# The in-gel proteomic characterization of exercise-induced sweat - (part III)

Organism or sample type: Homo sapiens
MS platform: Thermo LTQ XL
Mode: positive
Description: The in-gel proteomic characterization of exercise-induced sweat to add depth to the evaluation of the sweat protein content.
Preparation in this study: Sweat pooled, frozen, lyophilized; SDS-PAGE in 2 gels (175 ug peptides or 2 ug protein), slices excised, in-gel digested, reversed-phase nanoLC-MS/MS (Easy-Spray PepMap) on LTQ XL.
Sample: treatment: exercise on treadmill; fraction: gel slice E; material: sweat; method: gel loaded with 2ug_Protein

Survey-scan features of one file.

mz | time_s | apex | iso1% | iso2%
421.657 | 849 | 2.3e4 | 33 | -
671.824 | 849 | 9.1e3 | - | -
439.865 | 849 | 8.0e3 | - | -
512.252 | 849 | 7.2e3 | - | -
685.122 | 849 | 6.7e3 | - | -
441.171 | 856 | 2.4e4 | - | -
848.326 | 856 | 1.7e4 | - | -
435.657 | 856 | 1.3e4 | - | -
920.327 | 856 | 1.1e4 | - | -
402.684 | 856 | 1.1e4 | - | -
786.349 | 856 | 8.4e3 | - | -
860.783 | 856 | 8.1e3 | - | -
414.662 | 856 | 8.0e3 | - | -
1056.302 | 856 | 7.5e3 | - | -
439.943 | 856 | 5.0e3 | - | -
806.337 | 864 | 2.5e4 | - | -
619.314 | 864 | 2.3e4 | - | -
424.665 | 864 | 2.2e4 | - | -
431.084 | 864 | 1.2e4 | - | -
553.853 | 864 | 9.6e3 | - | -
494.847 | 864 | 9.1e3 | - | -
700.943 | 864 | 7.4e3 | - | -
630.248 | 864 | 7.4e3 | - | -
434.905 | 864 | 6.7e3 | - | -
962.318 | 864 | 6.6e3 | - | -
730.899 | 864 | 6.3e3 | - | -
362.852 | 864 | 5.4e3 | - | -
826.342 | 871 | 4.6e4 | 40 | -
397.207 | 871 | 3.3e4 | 16 | -
820.324 | 871 | 2.9e4 | - | -
718.395 | 871 | 2.8e4 | 32 | -
410.666 | 871 | 2.0e4 | - | -
413.675 | 871 | 1.9e4 | - | -
828.927 | 871 | 1.8e4 | - | -
550.959 | 871 | 1.3e4 | - | -
606.957 | 871 | 9.2e3 | - | -
665.805 | 871 | 8.6e3 | - | -
602.288 | 871 | 7.3e3 | - | -
804.360 | 878 | 1.1e5 | 33 | -
505.271 | 878 | 2.1e4 | - | -
